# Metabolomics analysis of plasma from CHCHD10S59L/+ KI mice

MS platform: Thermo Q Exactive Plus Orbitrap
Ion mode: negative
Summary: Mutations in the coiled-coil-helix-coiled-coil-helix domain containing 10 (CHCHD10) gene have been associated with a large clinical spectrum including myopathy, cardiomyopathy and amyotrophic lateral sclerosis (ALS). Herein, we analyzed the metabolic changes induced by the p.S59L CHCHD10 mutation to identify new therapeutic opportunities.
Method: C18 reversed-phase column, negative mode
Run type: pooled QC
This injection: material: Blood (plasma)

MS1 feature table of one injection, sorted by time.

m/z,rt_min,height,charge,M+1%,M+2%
280.117,9.83,1.8e5,-,-,-
154.022,9.84,3.1e5,-,-,-
225.113,9.84,1.9e5,-,-,-
152.034,9.85,2.7e5,-,-,-
336.144,9.86,3.3e5,1,16,-
252.070,9.86,3.0e5,-,-,-
427.155,9.86,2.0e5,1,36,-
333.094,9.86,1.7e5,-,-,-
265.106,9.86,7.6e5,1,15,-
460.213,9.86,4.3e5,1,23,-
211.097,9.87,8.4e5,-,-,-
194.045,9.87,3.1e5,-,-,-
331.180,9.87,2.4e5,-,-,-
167.107,9.87,1.8e5,-,-,-
433.115,9.87,1.6e5,-,-,-
359.126,9.87,1.0e6,1,19,-
372.193,9.87,2.7e5,-,-,-
381.107,9.87,2.0e5,-,-,-
177.055,9.87,1.5e5,-,-,-
426.204,9.88,5.3e5,1,22,-
173.118,9.89,6.0e5,1,11,-
253.051,9.90,4.6e5,1,16,-
377.222,9.90,2.3e5,1,24,32
473.197,9.91,3.2e5,1,30,-
196.134,9.91,1.9e5,-,-,-
134.060,9.91,7.1e5,1,9,-
114.933,9.91,6.0e5,-,-,-
178.050,9.91,5.1e5,-,-,-
227.129,9.91,4.5e5,1,13,-
118.926,9.91,3.2e5,-,-,-
376.100,9.92,2.2e5,-,-,-
200.129,9.92,1.8e5,-,-,-
308.112,9.92,9.2e5,-,-,-
297.135,9.92,4.2e5,1,17,-
118.926,9.94,3.1e5,-,-,-
471.181,9.95,2.1e5,1,34,-
296.149,9.95,2.0e5,-,-,-
215.092,9.95,3.7e5,-,-,-
399.251,9.95,2.0e5,1,20,-
299.198,9.95,7.1e5,1,20,-
443.288,9.95,2.5e5,1,25,-
331.131,9.95,2.3e5,-,-,-
255.114,9.96,6.0e5,1,21,-
245.103,9.96,5.0e5,1,15,-
245.140,9.96,1.9e5,-,-,-
280.117,9.96,2.8e5,-,-,-
341.209,9.97,5.5e5,1,21,-
253.070,9.97,5.1e5,1,12,-
118.926,9.97,3.5e5,-,-,-
153.055,9.97,3.1e5,-,-,-
155.071,9.97,2.6e5,-,-,-
167.107,9.97,1.9e5,-,-,-
357.240,9.97,7.4e5,1,21,-
257.140,9.97,4.1e5,1,17,-
375.167,9.98,6.8e5,1,19,-
271.119,9.98,2.1e5,-,-,-
397.149,9.98,1.7e5,-,-,-
343.224,9.99,1.6e5,-,-,-
258.171,10.00,1.7e5,-,-,-
273.171,10.00,1.5e5,-,-,-
340.138,10.01,2.1e5,-,-,-
355.224,10.01,2.1e5,1,20,-
333.183,10.02,4.3e5,1,23,-
118.926,10.02,3.7e5,-,-,-
225.113,10.02,8.1e5,1,14,-
360.240,10.03,4.3e5,1,22,-
301.166,10.03,1.5e5,-,-,-
231.124,10.04,4.0e5,1,15,-
314.071,10.05,2.3e5,-,-,-
350.120,10.06,5.9e5,1,20,-
344.103,10.06,2.6e5,-,-,-
418.108,10.06,2.1e5,-,-,-
298.098,10.06,1.6e5,-,-,-
178.050,10.06,6.9e5,-,-,-
417.261,10.06,3.3e5,-,-,-
475.183,10.06,2.5e5,1,26,-
197.118,10.06,1.9e5,-,-,-
272.104,10.06,1.9e5,-,-,-
199.097,10.07,3.5e5,1,13,-
419.277,10.07,1.5e5,-,-,-
169.086,10.07,2.2e5,-,-,-
193.035,10.08,1.0e6,1,9,-
134.060,10.08,6.4e5,-,-,-
118.926,10.08,3.9e5,-,-,-
236.127,10.08,2.9e5,-,-,-
325.177,10.08,1.8e5,1,22,-
275.151,10.08,5.1e5,-,-,-
227.090,10.09,6.8e5,1,11,-
335.024,10.09,1.8e5,-,-,-
245.103,10.09,4.6e5,1,13,-
345.196,10.11,5.0e5,1,19,29
285.135,10.12,7.8e5,-,-,-
441.171,10.12,5.5e5,1,27,-
307.117,10.12,1.5e5,-,-,-
259.119,10.12,4.1e5,-,-,-
257.140,10.13,5.6e5,1,19,-
270.172,10.13,3.4e5,-,-,-
229.108,10.13,3.0e5,-,-,-
286.167,10.13,1.5e5,-,-,-
623.419,10.14,1.6e5,1,49,-
282.172,10.16,2.3e5,-,-,-
462.229,10.16,1.6e5,-,-,-
114.933,10.16,5.7e5,-,-,-
357.204,10.16,1.8e5,-,-,-
428.227,10.18,2.7e5,-,-,-
185.081,10.18,2.2e5,-,-,-
221.058,10.18,2.4e5,-,-,-
311.151,10.18,1.9e5,-,-,-
241.108,10.20,7.0e5,1,19,-
146.960,10.20,5.5e5,-,-,-
321.182,10.20,2.1e5,1,20,-
325.214,10.20,6.2e5,1,19,-
291.122,10.21,5.7e5,1,18,-
245.140,10.22,6.5e5,1,15,-
589.434,10.22,1.6e5,-,-,-
239.090,10.23,3.7e5,-,-,-
211.097,10.23,2.3e5,-,-,-
316.213,10.23,2.2e5,-,-,-
100.925,10.23,2.2e5,-,-,-
310.932,10.23,7.1e5,-,-,-
444.218,10.23,6.2e5,1,27,-
259.155,10.23,2.6e5,1,23,-
157.011,10.24,2.7e5,-,-,-
496.232,10.24,1.8e5,1,31,-
285.135,10.24,5.8e5,1,18,-
414.097,10.24,3.4e5,1,23,34
288.161,10.25,2.5e5,1,26,-
100.932,10.27,3.1e5,-,-,-
285.066,10.28,6.1e5,-,-,-
372.214,10.28,3.7e5,-,-,-
126.904,10.28,2.0e5,-,-,-
309.219,10.29,1.1e6,1,19,-
117.918,10.29,6.5e5,-,-,-
359.071,10.29,6.2e5,-,-,-
326.071,10.29,5.9e5,-,-,-
139.112,10.29,5.1e5,-,-,-
284.104,10.29,4.7e5,-,-,-
450.248,10.29,4.4e5,1,15,-
118.926,10.29,4.4e5,-,-,-
248.127,10.29,4.3e5,1,17,-
313.178,10.29,3.4e5,-,-,-
475.280,10.29,2.9e5,1,29,-
425.217,10.29,2.5e5,1,24,-
239.069,10.29,1.8e5,-,-,-
536.371,10.29,1.6e5,-,-,-
362.120,10.29,1.1e6,1,18,-
183.102,10.29,7.3e5,1,13,-
153.018,10.29,4.9e5,-,-,-
423.212,10.29,4.8e5,-,-,-
356.103,10.29,4.3e5,1,16,-
313.120,10.29,3.8e5,1,22,-
295.117,10.29,3.6e5,1,13,-
424.091,10.29,2.5e5,-,-,-
168.989,10.29,2.0e5,-,-,-
427.058,10.29,1.8e5,-,-,-
371.068,10.29,1.6e5,-,-,-
430.108,10.29,3.5e5,1,31,-
310.098,10.29,2.3e5,-,-,-
447.199,10.29,1.9e5,-,-,-
118.932,10.29,1.7e5,-,-,-
346.036,10.29,1.6e5,-,-,-
353.054,10.30,4.5e5,-,-,-
472.230,10.30,3.3e5,-,-,-
192.928,10.30,2.9e5,-,-,-
421.041,10.30,2.3e5,-,-,-
323.021,10.30,2.2e5,-,-,-
321.182,10.31,2.3e5,-,-,-
258.171,10.32,2.0e5,-,-,-
413.266,10.33,2.4e5,1,26,-
299.112,10.33,1.7e5,-,-,-
329.161,10.33,1.7e5,-,-,-
241.106,10.33,3.4e5,-,-,-
439.243,10.33,2.4e5,-,-,-
291.122,10.34,5.7e5,1,17,-
253.145,10.34,2.8e5,-,-,-
118.926,10.35,3.1e5,-,-,-
389.182,10.35,2.6e5,-,-,-
257.140,10.36,4.8e5,1,18,-
440.277,10.36,2.4e5,1,38,-
220.945,10.36,1.7e5,-,-,-
166.087,10.37,3.4e5,-,-,-
325.156,10.37,2.3e5,1,36,-
471.209,10.37,1.6e5,-,-,-
325.050,10.37,3.1e5,-,-,-
425.267,10.37,2.1e5,-,-,-
447.046,10.37,2.1e5,-,-,-
377.074,10.37,1.7e5,-,-,-
153.029,10.37,1.6e5,-,-,-
226.122,10.38,7.4e5,-,-,-
531.197,10.38,5.9e5,1,26,34
309.086,10.38,4.2e5,-,-,-
157.086,10.38,3.6e5,-,-,-
283.083,10.38,2.7e5,-,-,-
182.118,10.38,2.6e5,-,-,-
419.059,10.38,2.5e5,-,-,-
559.046,10.38,1.7e5,-,-,-
609.214,10.38,7.8e5,1,32,-
491.058,10.38,7.7e5,1,18,-
497.075,10.38,4.6e5,1,17,-
355.083,10.38,3.8e5,-,-,-
